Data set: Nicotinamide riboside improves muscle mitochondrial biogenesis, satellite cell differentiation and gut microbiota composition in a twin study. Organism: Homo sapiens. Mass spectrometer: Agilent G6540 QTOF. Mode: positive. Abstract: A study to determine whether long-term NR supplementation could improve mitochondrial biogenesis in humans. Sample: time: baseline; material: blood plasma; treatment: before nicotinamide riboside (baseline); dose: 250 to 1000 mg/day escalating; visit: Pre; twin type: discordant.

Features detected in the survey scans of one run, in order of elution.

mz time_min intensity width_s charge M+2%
131.161 3.27 3.8e2 4 - -
392.291 3.28 4.6e2 5 - -
183.006 3.29 8.0e2 4 - -
1088.477 3.29 7.1e2 5 - -
630.689 3.29 7.1e2 6 - -
357.240 3.29 7.0e2 9 - -
1259.399 3.29 6.2e2 6 - -
233.079 3.29 5.8e2 7 - -
322.284 3.29 4.1e2 3 - -
1303.378 3.29 3.7e2 6 - -
1384.340 3.30 1.8e3 7 1 59
1298.381 3.30 1.6e3 6 - -
1552.264 3.30 1.5e3 6 - -
966.532 3.30 1.3e3 7 - -
882.570 3.30 1.2e3 7 - -
1005.516 3.30 9.6e2 6 1 43
1174.440 3.30 9.3e2 6 - -
189.052 3.30 9.1e2 9 - -
922.554 3.30 8.3e2 7 1 -
1594.243 3.30 5.9e2 6 - -
1551.265 3.30 5.7e2 5 - -
1596.245 3.30 4.3e2 5 - -
665.421 3.30 4.2e2 7 - -
592.388 3.30 4.1e2 7 - -
1214.420 3.31 1.8e3 7 - -
371.256 3.31 1.4e3 10 1 -
429.297 3.31 1.2e3 9 1 -
1047.497 3.31 1.0e3 6 - -
1089.473 3.31 8.5e2 6 - -
445.291 3.31 8.5e2 3 - -
1091.472 3.31 6.6e2 6 - -
233.076 3.31 4.1e2 6 - -
1089.975 3.31 4.1e2 4 1 -
679.435 3.31 3.9e2 8 - -
1426.826 3.31 3.8e2 4 2 -
1556.263 3.31 3.7e2 6 - -
81.172 3.31 3.7e2 4 - -
1130.458 3.32 1.9e3 7 1 -
385.271 3.32 1.3e3 9 1 -
1131.454 3.32 1.0e3 4 - -
